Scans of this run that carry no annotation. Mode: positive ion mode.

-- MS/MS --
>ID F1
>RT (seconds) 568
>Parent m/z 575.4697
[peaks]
149.129;65
173.108;41
187.145;44
189.106;43
195.141;55
243.204;65
259.199;48
265.255;126
277.210;97
279.231;131
295.229;54
297.236;104
313.274;41
319.223;129
320.219;134
365.133;69
365.149;64
405.377;47
459.389;71
477.394;42
573.454;63
575.461;999

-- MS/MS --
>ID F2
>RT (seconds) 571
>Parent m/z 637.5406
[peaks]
160.128;176
161.099;184
224.102;181
251.239;250
279.234;999
284.269;178
295.215;170
297.244;681
324.290;176
325.169;195
337.115;222
337.243;266
339.274;307
339.305;225
353.230;217
353.261;285
617.456;250
617.535;488
618.439;184
634.498;626
634.541;327
635.522;522

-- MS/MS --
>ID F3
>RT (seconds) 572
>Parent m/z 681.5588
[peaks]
283.272;31
284.268;55
309.278;30
337.041;63
337.105;438
338.109;50
365.138;747
366.126;119
678.590;33
679.428;42
679.558;42
681.561;999

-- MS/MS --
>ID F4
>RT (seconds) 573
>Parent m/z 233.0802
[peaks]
161.127;204
166.097;113
233.080;999

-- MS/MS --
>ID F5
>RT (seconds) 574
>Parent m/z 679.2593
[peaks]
151.086;42
228.124;42
283.206;53
283.261;842
284.265;254
337.049;76
337.102;531
338.103;94
365.137;999
366.138;319
367.147;72
417.201;43
676.464;40
676.607;206
677.555;55
677.614;134

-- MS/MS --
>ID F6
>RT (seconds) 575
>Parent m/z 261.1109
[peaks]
88.113;48
240.039;22
261.110;999

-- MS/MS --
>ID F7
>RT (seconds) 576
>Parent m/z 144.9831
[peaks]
121.944;140
121.969;782
123.968;80
131.963;93
135.995;173
144.985;999

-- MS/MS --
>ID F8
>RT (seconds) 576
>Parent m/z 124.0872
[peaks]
80.901;32
124.088;999

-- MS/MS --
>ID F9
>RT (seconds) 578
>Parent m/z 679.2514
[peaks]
283.259;325
284.209;61
284.259;86
337.010;56
337.102;431
338.114;202
350.210;42
365.138;999
366.142;330
367.146;71
477.369;43
676.580;124
676.630;78
677.535;69
677.583;102
677.624;130

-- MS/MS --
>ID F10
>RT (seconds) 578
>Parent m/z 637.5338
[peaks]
105.897;39
230.090;42
279.235;131
280.196;39
321.062;53
323.301;43
324.309;48
325.191;53
326.034;41
337.102;54
338.278;41
339.291;104
353.271;61
355.260;42
355.293;54
617.514;144
618.471;50
618.515;41
634.377;64
634.506;76
635.501;85
637.541;999

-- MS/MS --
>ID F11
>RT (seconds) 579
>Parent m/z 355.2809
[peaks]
121.105;125
135.124;152
163.082;156
187.143;152
197.152;125
222.049;131
233.142;56
279.234;171
283.170;159
287.075;134
322.211;137
335.118;53
337.280;75
353.104;146
355.284;999

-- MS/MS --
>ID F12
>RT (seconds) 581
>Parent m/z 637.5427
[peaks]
117.092;55
175.133;40
263.236;50
279.223;40
284.268;39
297.243;39
298.250;33
323.297;76
324.289;33
325.201;59
337.092;50
337.273;233
338.262;50
355.284;292
356.287;69
389.776;33
617.493;149
618.516;39
621.527;34
634.515;102
635.528;133
637.537;999

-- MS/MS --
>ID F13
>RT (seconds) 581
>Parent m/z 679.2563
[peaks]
249.214;47
283.261;667
284.268;131
285.267;80
299.189;46
325.299;41
337.101;468
338.098;49
338.127;57
365.139;999
366.141;260
367.159;53
676.550;49
676.619;100
677.501;52
677.601;127

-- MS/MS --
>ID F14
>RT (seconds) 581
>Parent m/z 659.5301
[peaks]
232.134;27
283.260;90
309.258;99
309.292;58
311.296;30
321.165;30
339.287;42
355.289;27
365.153;31
373.222;33
377.203;38
377.269;360
378.253;43
378.285;39
407.294;26
442.364;28
589.488;28
620.591;27
656.616;34
657.458;31
657.518;118
659.528;999

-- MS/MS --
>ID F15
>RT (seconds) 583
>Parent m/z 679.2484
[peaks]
283.263;497
284.268;85
337.046;53
337.100;368
338.104;125
365.135;999
366.093;40
366.142;122
676.606;94
677.509;40
677.564;69
677.610;145

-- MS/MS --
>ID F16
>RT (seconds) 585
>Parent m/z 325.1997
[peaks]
211.178;90
237.189;114
264.188;40
265.094;110
279.893;77
307.141;81
323.182;88
323.305;86
325.195;999

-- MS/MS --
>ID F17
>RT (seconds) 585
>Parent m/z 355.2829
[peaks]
222.054;171
290.188;105
353.282;128
353.367;92
353.722;97
355.282;999

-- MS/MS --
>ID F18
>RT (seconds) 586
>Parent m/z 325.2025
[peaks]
141.084;265
215.879;999
244.887;754
261.923;673
265.137;958
272.083;816
279.911;897
289.163;673
323.165;754
323.207;550

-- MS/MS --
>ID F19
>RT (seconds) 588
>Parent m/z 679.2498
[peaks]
283.256;100
337.102;411
338.100;58
365.134;999
366.139;176
367.134;79
676.598;41

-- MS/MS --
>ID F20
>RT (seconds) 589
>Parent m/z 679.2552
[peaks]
283.263;84
337.103;436
338.111;58
339.109;40
365.138;999
366.135;207

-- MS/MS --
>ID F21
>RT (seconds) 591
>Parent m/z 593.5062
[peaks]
175.138;28
177.096;52
177.164;45
251.117;39
251.157;34
251.201;45
265.217;40
295.228;47
295.265;76
297.247;30
297.291;39
309.241;42
309.343;32
323.294;62
325.259;29
337.096;48
337.212;45
355.065;33
433.268;35
590.495;62
591.515;82
593.508;999

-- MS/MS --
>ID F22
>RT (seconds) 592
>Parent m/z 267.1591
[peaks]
151.822;567
223.091;567
231.062;456
233.072;444
249.147;999
250.143;666

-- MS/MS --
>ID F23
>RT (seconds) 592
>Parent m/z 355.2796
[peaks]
96.924;654
135.117;632
207.142;482
222.055;689
286.822;436
307.124;551
313.081;298
353.061;253
353.113;585
353.203;333
353.243;999
353.351;757

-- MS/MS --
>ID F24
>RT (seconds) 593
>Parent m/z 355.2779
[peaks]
99.044;553
190.053;650
192.060;674
198.111;518
222.052;674
311.291;578
351.998;313
353.070;397
353.198;433
353.262;999

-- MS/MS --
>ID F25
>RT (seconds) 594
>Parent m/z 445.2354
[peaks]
175.035;215
177.022;147
179.061;74
202.971;135
234.084;125
259.039;90
315.102;157
317.203;208
327.713;166
330.219;224
333.092;135
334.124;112
352.058;122
389.084;54
389.164;365
428.980;77
439.026;80
443.264;173
443.308;445
443.361;131
445.241;999

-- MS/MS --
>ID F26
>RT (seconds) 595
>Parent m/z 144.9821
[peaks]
103.955;142
121.968;999

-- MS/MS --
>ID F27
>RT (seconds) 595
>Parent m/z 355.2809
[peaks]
158.960;156
217.080;184
218.884;105
226.954;90
231.149;184
263.023;105
355.281;999

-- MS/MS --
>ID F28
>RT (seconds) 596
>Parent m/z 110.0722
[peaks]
90.502;120
99.515;158
108.518;109
110.073;999

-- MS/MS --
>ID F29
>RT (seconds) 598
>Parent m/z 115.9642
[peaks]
74.936;93
106.943;126
108.962;71
115.966;999

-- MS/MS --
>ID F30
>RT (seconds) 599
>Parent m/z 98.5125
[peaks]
81.941;174
87.006;693
96.011;488
98.513;999

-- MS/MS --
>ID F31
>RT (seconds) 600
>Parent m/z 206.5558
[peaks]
84.960;102
105.035;999
106.037;106
143.972;42
143.995;170
158.969;45
160.931;43
162.002;110
163.953;77
178.158;52
182.960;83
183.922;41
187.982;53
190.096;53
194.947;59
195.047;49
201.978;44
202.890;56

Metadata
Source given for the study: environmental samples
Instrument: maXis
Study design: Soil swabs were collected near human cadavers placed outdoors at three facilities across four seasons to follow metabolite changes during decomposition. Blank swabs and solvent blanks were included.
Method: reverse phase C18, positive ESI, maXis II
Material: soil swab near human cadaver
Treatment: cadaver decomposition
Setting: semi-arid steppe facility
Study: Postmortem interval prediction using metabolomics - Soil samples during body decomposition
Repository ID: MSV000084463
